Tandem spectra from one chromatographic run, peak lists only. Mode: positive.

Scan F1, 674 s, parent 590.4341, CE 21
<m_z>102.1278 110.0721 151.0377 210.0811 218.2714 244.1010 264.3114 320.1568 549.8332 590.4333</m_z>
<height>1000 147 152 143 159 164 151 192 146 221</height>

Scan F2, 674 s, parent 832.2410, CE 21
<m_z>119.8457 122.9882 157.0372 160.1071 221.0843 225.0428 281.0514 285.0098 299.0622 355.0696 415.0363 429.0880 778.6072 832.2387</m_z>
<height>59 45 44 49 138 97 103 51 167 503 128 98 57 1000</height>

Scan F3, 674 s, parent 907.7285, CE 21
<m_z>170.2096 192.1254 244.1570 355.0713 413.2566 429.0872 430.0872 434.3575 457.3458 459.5331 550.3488 550.9418 907.7289</m_z>
<height>31 34 35 34 30 38 38 33 32 28 32 28 1000</height>

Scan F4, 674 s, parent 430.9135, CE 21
<m_z>60.0807 64.9775 98.9843 137.0061 158.9640 207.0917 208.9540 294.9385 430.9142</m_z>
<height>58 80 62 25 1000 24 33 44 172</height>

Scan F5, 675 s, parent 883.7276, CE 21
<m_z>110.0014 156.0860 197.0808 198.0846 199.0877 262.9076 294.1955 302.6743 413.2663 423.2863 470.3914 607.1566 866.6995 883.7366</m_z>
<height>207 253 1000 266 209 224 198 235 322 237 219 214 374 398</height>

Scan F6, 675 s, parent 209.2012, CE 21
<m_z>149.0232 167.0338 209.2011</m_z>
<height>47 7 1000</height>

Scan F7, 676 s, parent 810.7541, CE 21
<m_z>96.9222 184.0736 264.1313 294.0622 463.4636 522.1117 808.2593 810.7542</m_z>
<height>87 150 89 79 108 96 91 1000</height>

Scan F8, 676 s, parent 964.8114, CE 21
<m_z>102.1277 103.1311 230.1339 236.7589 239.1418 249.9441 281.1849 316.2001 355.9772 384.7462 430.9609 652.6589</m_z>
<height>1000 275 108 88 105 83 107 89 111 98 92 109</height>

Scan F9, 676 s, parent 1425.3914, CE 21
<m_z>149.0451 221.0840 225.0427 239.0948 281.0507 299.0615 355.0697 356.0706 357.0678 359.0284 415.0367 416.0358 429.0882 1425.3945</m_z>
<height>412 741 367 297 438 602 1000 440 199 395 396 207 365 247</height>

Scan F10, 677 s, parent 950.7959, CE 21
<m_z>101.0859 167.9606 178.8927 442.2637 529.2938 558.9208</m_z>
<height>857 859 892 974 933 1000</height>

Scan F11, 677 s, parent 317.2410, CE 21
<m_z>102.1277 222.7783 266.8216 285.8882</m_z>
<height>1000 118 118 120</height>

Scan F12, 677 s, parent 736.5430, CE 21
<m_z>97.0897 130.1421 244.7687 340.0753 551.3279 607.3928 663.4545 736.5424</m_z>
<height>28 26 33 28 113 135 161 1000</height>

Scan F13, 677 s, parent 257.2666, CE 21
<m_z>195.0127 196.0052 257.2668</m_z>
<height>21 13 1000</height>

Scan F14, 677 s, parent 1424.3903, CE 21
<m_z>149.0447 221.0844 225.0421 239.0948 281.0509 285.0091 299.0616 341.0173 355.0693 359.0282 415.0347 429.0893 503.1081 1424.3904</m_z>
<height>114 158 95 86 114 58 156 55 270 107 64 167 35 1000</height>

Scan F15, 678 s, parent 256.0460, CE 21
<m_z>88.0756 125.1069 194.0091 256.0459</m_z>
<height>69 94 583 1000</height>

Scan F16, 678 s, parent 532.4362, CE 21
<m_z>61.0860 142.1228 267.2041 308.3625 398.0124</m_z>
<height>310 1000 234 309 250</height>

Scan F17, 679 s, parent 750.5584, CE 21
<m_z>88.1121 750.5584</m_z>
<height>1000 625</height>

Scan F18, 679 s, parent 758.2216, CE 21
<m_z>149.0448 184.0733 221.0841 225.0421 239.0958 281.0506 299.0614 341.0183 355.0694 359.0279 415.0369 429.0883 503.1051 758.2211</m_z>
<height>86 95 53 45 45 131 239 101 131 141 131 150 110 1000</height>

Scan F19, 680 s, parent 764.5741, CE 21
<m_z>102.1277 764.5738</m_z>
<height>1000 383</height>

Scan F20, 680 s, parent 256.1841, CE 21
<m_z>125.1074 194.0094 256.1841</m_z>
<height>8 57 1000</height>

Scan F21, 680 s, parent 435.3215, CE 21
<m_z>77.0990 85.9873 214.1575 216.0412 296.3334 309.8479 435.3243</m_z>
<height>182 182 230 215 182 185 1000</height>

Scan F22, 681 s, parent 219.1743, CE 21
<m_z>91.9845 94.1036 219.1742</m_z>
<height>24 20 1000</height>

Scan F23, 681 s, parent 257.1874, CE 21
<m_z>54.0544 67.9161 195.0127 196.0051 257.1875</m_z>
<height>12 12 30 19 1000</height>

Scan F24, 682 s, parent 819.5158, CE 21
<m_z>102.1276 156.1749 167.8291 200.7694 204.9319 214.2412 330.1953 351.9729 450.6924 599.3909</m_z>
<height>964 1000 786 791 870 738 810 885 725 727</height>

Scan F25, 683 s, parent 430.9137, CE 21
<m_z>60.0808 64.9774 98.9843 110.0418 125.8356 158.9641 306.7567 397.7502 423.9746 430.9162</m_z>
<height>74 111 35 27 27 1000 29 28 28 156</height>

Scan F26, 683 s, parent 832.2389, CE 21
<m_z>149.0452 221.0845 239.0952 281.0503 299.0619 355.0702 359.0291 377.2450 415.0376 533.4580 547.8340 566.0728 803.3392 832.2378</m_z>
<height>71 128 133 89 172 631 103 58 93 65 58 55 58 1000</height>

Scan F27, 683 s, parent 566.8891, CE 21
<m_z>158.9640 161.9301 282.2793 283.2826 299.3057 300.3091 303.1254 309.3264 310.3094 310.3300 311.3136 327.3369 328.3406 430.9131</m_z>
<height>905 335 895 647 539 799 322 595 864 546 1000 774 686 740</height>

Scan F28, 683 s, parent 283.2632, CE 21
<m_z>133.0858 235.0870 283.2628</m_z>
<height>112 78 1000</height>

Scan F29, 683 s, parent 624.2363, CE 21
<m_z>79.0710 88.1120 98.8967 221.0848 239.0952 295.1024 352.8984 449.7627 452.1484 537.5383 546.5888 565.5638 624.2363</m_z>
<height>95 1000 91 124 131 144 118 94 91 213 94 274 257</height>

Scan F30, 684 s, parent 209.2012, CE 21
<m_z>149.0232 167.0339 209.2010</m_z>
<height>49 8 1000</height>

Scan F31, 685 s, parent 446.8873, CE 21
<m_z>58.0154 79.0822 106.8609 149.0230 153.0708 167.0355 174.9381</m_z>
<height>290 328 326 553 279 354 1000</height>

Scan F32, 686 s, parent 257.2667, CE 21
<m_z>160.1447 195.0126 196.0047 257.2668</m_z>
<height>8 23 11 1000</height>

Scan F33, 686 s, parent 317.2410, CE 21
<m_z>66.9642 102.1276 105.1218 109.0485 153.8254 202.0899</m_z>
<height>78 1000 84 88 85 127</height>

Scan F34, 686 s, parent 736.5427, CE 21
<m_z>81.0385 114.8887 209.7802 243.0698 365.2902 388.3392 424.2402 495.2662 495.3521 551.3291 607.3904 663.4512 679.6089 736.5424</m_z>
<height>27 29 26 35 29 27 28 61 25 109 101 140 31 1000</height>

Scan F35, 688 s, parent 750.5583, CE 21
<m_z>88.1120 750.5584</m_z>
<height>1000 550</height>

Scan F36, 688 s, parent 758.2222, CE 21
<m_z>149.0449 167.0555 184.0734 221.0843 239.0952 281.0508 299.0612 341.0175 355.0702 359.0290 415.0376 429.0880 503.1073 758.2213</m_z>
<height>88 32 100 72 57 164 271 73 162 158 129 126 141 1000</height>

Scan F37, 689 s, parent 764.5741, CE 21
<m_z>102.1276 764.5739</m_z>
<height>1000 366</height>

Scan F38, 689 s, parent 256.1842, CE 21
<m_z>194.0092 256.1841</m_z>
<height>53 1000</height>

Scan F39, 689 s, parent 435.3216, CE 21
<m_z>68.9582 72.9359 79.0860 89.0601 135.1402 221.8909 391.4087 435.3264</m_z>
<height>251 253 242 267 227 228 241 1000</height>

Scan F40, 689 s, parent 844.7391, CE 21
<m_z>131.1182 142.9800 203.0851 261.8958 372.2695 523.4718 844.7441</m_z>
<height>115 131 592 122 125 306 1000</height>

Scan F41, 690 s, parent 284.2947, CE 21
<m_z>102.0915 284.2947</m_z>
<height>5 1000</height>

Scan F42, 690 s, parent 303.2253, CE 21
<m_z>100.0860 102.1277 111.0822 203.1523</m_z>
<height>105 1000 127 105</height>

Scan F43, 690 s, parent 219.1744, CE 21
<m_z>72.0502 88.8738 120.9898 170.8544 177.0911 182.8725 190.0704 219.1743</m_z>
<height>20 18 23 18 27 18 24 1000</height>

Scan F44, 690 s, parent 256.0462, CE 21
<m_z>125.1074 194.0092 256.0460</m_z>
<height>106 764 1000</height>

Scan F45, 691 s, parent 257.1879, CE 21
<m_z>55.9164 114.9443 195.0120 196.0059 220.2097 234.1714 236.2961 257.1876</m_z>
<height>11 11 33 15 11 10 13 1000</height>

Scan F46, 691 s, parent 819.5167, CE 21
<m_z>156.1748 176.9879 203.0849 278.8436 411.8495 549.4850 641.1231 728.4111</m_z>
<height>327 221 1000 224 218 263 206 238</height>

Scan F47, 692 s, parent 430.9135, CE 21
<m_z>60.0809 64.9775 70.0098 79.8758 79.9507 95.1031 98.9842 158.9641 170.0903 351.7918 430.9151</m_z>
<height>119 114 27 31 28 25 37 1000 36 33 161</height>

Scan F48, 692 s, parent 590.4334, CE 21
<m_z>102.1277 144.1516 160.1340 179.0928 342.0767 442.0392 539.3261 590.4285</m_z>
<height>1000 144 157 150 150 156 156 253</height>

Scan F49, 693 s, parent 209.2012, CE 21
<m_z>149.0233 167.0338 209.2011</m_z>
<height>50 8 1000</height>

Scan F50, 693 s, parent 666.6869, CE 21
<m_z>95.0697 102.1276 148.1702 176.9277 299.3453 402.8724 421.3604 472.9173 491.0036 553.3295 565.5646 610.3997 650.9393 666.6873</m_z>
<height>52 1000 62 59 60 67 63 58 71 65 174 88 60 227</height>

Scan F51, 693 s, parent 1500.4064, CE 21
<m_z>221.0841 222.0857 225.0429 239.0947 281.0509 299.0614 341.0185 355.0704 356.0692 357.0687 359.0286 360.0290 415.0365 429.0889</m_z>
<height>968 242 734 475 280 742 245 1000 791 311 428 238 260 362</height>

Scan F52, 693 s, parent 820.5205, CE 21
<m_z>123.1168 234.2430 313.2735 511.0166 521.4544 523.4758 547.4711 549.4872 551.5054 575.5012 577.5186 637.7062</m_z>
<height>44 44 109 43 232 68 505 1000 61 241 206 41</height>

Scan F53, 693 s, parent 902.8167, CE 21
<m_z>169.9033 184.0733 221.2324 253.1737 269.1174 427.7781 486.4470 500.2712 536.3386 571.0305 599.9342 711.0866 902.8170</m_z>
<height>94 103 89 100 96 89 98 101 95 101 108 89 1000</height>

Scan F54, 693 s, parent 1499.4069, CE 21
<m_z>221.0842 222.0847 225.0428 239.0946 281.0505 285.0109 295.1025 299.0621 355.0708 356.0713 359.0266 429.0878 430.0889 1499.4099</m_z>
<height>195 35 78 89 101 36 40 128 186 43 68 79 55 1000</height>

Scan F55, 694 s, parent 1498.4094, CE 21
<m_z>196.9594 221.0842 225.0428 239.0950 281.0514 295.1044 299.0614 341.0185 355.0700 359.0278 415.0379 429.0880 1442.0421 1498.4126</m_z>
<height>52 277 133 91 129 54 169 71 303 89 68 172 57 1000</height>

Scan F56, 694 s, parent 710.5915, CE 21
<m_z>147.1172 149.1334 155.0561 162.8378 254.2947 369.3518 389.0577 612.9099 698.6044 710.5884</m_z>
<height>154 85 88 75 98 746 89 78 90 1000</height>

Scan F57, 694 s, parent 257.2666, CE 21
<m_z>61.0267 159.1482 181.7947 195.0135 196.0053 219.8218 257.2668</m_z>
<height>7 9 7 16 12 8 1000</height>

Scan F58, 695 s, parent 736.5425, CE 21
<m_z>193.9480 454.0227 469.7480 495.2661 539.5539 551.3267 607.3933 663.4577 663.6564 736.5421</m_z>
<height>27 31 32 50 29 83 133 142 29 1000</height>

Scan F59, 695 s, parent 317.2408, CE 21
<m_z>67.0215 102.1276</m_z>
<height>105 1000</height>

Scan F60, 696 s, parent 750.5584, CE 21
<m_z>88.1120 750.5580</m_z>
<height>1000 547</height>

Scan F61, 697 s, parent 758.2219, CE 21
<m_z>149.0451 184.0733 221.0844 225.0437 239.0952 281.0512 299.0618 341.0179 355.0695 359.0289 415.0358 429.0884 503.1078 758.2212</m_z>
<height>76 96 70 29 63 129 326 61 142 148 124 153 125 1000</height>

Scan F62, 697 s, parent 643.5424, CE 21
<m_z>196.0560 200.2544 214.1469 244.1674 250.1246 275.1981 643.5422</m_z>
<height>17 16 18 16 16 146 1000</height>

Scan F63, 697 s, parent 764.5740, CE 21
<m_z>102.1276 764.5739</m_z>
<height>1000 377</height>

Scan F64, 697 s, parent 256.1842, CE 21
<m_z>88.0757 194.0092 256.1841</m_z>
<height>9 49 1000</height>

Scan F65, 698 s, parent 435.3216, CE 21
<m_z>54.9649 57.9182 212.0956 272.8284 372.9053 435.3246</m_z>
<height>249 244 222 232 218 1000</height>

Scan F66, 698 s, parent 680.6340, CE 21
<m_z>84.9445 88.1122 200.9052 383.8088 631.3264 663.4521</m_z>
<height>317 1000 285 288 283 561</height>

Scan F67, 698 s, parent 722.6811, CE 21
<m_z>93.9887 102.1276 296.0313 321.8130 378.4247 495.2658 528.4850 551.3278 569.3487 604.7925 607.3907 608.3962 663.4536 664.4553</m_z>
<height>55 383 59 71 60 306 57 752 56 67 851 120 1000 81</height>

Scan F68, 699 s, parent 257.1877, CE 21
<m_z>163.2128 195.0130 196.0048 257.1874</m_z>
<height>11 33 13 1000</height>

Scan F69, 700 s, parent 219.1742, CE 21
<m_z>52.9756 130.0388 189.8001 192.8798 200.7881 219.1743</m_z>
<height>17 20 20 19 21 1000</height>

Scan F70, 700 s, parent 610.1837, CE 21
<m_z>73.0467 80.0860 186.9953 212.0452 239.0941 281.2947 307.6910 355.0704 411.0373 537.5356 610.1826</m_z>
<height>117 99 97 104 181 169 105 889 106 204 1000</height>

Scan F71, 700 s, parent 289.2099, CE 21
<m_z>88.1121 90.9761 166.9742 203.0853 230.1595 238.8392</m_z>
<height>1000 166 156 839 161 141</height>

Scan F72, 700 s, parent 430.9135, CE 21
<m_z>60.0808 64.9775 97.8865 98.9843 120.1061 158.9641 202.0655 311.2940 428.6720 430.9146</m_z>
<height>82 123 30 63 29 1000 41 43 28 175</height>

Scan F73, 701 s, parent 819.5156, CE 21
<m_z>146.0265 156.1751 440.0988 606.9565</m_z>
<height>585 1000 613 641</height>

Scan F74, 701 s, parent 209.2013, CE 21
<m_z>149.0232 167.0340 209.2010</m_z>
<height>47 7 1000</height>

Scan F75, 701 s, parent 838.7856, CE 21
<m_z>94.8920 111.9184 158.9638 303.8257 373.3370 386.4759 430.9123 673.4328 838.7852</m_z>
<height>23 26 71 21 22 21 48 25 1000</height>

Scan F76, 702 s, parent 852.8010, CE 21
<m_z>110.8593 241.2799 246.9115 317.1974 455.2470 532.1464 597.4766 669.0093 852.8014</m_z>
<height>38 46 47 45 41 50 41 41 1000</height>

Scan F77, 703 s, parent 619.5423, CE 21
<m_z>82.8980 112.8869 188.9902 251.1979 369.3517 422.8911 619.5418</m_z>
<height>13 10 10 98 27 13 1000</height>

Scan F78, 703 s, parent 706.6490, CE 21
<m_z>137.9213 184.0622 184.0728 255.0192</m_z>
<height>637 655 1000 608</height>

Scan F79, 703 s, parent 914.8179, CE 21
<m_z>142.8533 164.0980 184.0731 195.1459 234.2210 240.1412 318.3787 342.0726 496.0819 910.2685 914.8196</m_z>
<height>61 70 69 71 73 71 59 68 69 71 1000</height>

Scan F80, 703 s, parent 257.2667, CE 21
<m_z>69.0089 139.9406 152.9206 195.0123 257.2669</m_z>
<height>8 9 8 35 1000</height>

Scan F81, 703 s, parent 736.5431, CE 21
<m_z>179.7967 203.9825 437.0231 464.7288 494.9216 548.1057 551.3267 607.3898 663.4534 736.5447</m_z>
<height>18 21 24 19 21 21 67 106 96 1000</height>

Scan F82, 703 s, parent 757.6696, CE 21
<m_z>149.0450 184.0731 221.0850 239.0954 281.0506 299.0616 341.0186 355.0699 359.0283 415.0360 429.0901 503.1078 754.5170 757.6684</m_z>
<height>207 197 229 170 594 1000 243 430 386 587 562 500 150 917</height>

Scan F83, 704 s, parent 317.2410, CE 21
<m_z>70.9227 76.8888 102.1277 156.8315 162.9535 188.8606 189.0017 213.2410</m_z>
<height>116 113 1000 129 117 107 126 108</height>

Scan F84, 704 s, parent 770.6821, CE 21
<m_z>107.9665 129.0343 146.1070 177.0569 184.0733 185.7804 431.2290 683.7932 770.6767</m_z>
<height>82 83 83 93 78 91 95 92 1000</height>

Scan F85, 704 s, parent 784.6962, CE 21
<m_z>88.1120 184.0737 192.1598 388.0081 397.8067 449.8027 507.1320 507.1840 784.6966</m_z>
<height>1000 83 31 34 34 31 40 40 210</height>

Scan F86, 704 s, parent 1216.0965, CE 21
<m_z>226.0952 251.1985 344.8770 369.3519 473.7286 513.2498 549.8086 584.8162 619.4780 619.5422 620.5453 1216.0923</m_z>
<height>28 84 31 36 28 28 29 35 49 1000 63 390</height>

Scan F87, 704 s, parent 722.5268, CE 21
<m_z>134.9304 250.9129 495.2636 551.3278 607.3900 663.4528 722.5233</m_z>
<height>24 25 85 230 351 308 1000</height>

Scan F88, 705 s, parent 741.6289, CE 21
<m_z>106.0686 280.7759 282.9984 305.7206 479.1485 650.4317</m_z>
<height>941 944 1000 882 846 914</height>

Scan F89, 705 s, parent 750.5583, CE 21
<m_z>88.1120 750.5583</m_z>
<height>1000 521</height>

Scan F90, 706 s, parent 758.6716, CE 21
<m_z>149.0448 184.0735 221.0845 225.0432 239.0951 281.0514 299.0618 341.0178 355.0705 359.0284 415.0366 429.0900 430.0899 503.1055</m_z>
<height>282 439 219 184 175 440 1000 321 430 572 542 384 171 420</height>

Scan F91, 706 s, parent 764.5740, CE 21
<m_z>102.1277 764.5741</m_z>
<height>1000 382</height>

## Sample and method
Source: Homo sapiens; human cytomegalovirus
MS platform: Thermo Orbitrap Exploris 240
Strain: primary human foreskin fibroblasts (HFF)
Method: positive mode, reversed phase C18
Treatment: HCMV infection with vehicle (water)
Material: cultured primary fibroblast cells
Time: 72 hours post infection
This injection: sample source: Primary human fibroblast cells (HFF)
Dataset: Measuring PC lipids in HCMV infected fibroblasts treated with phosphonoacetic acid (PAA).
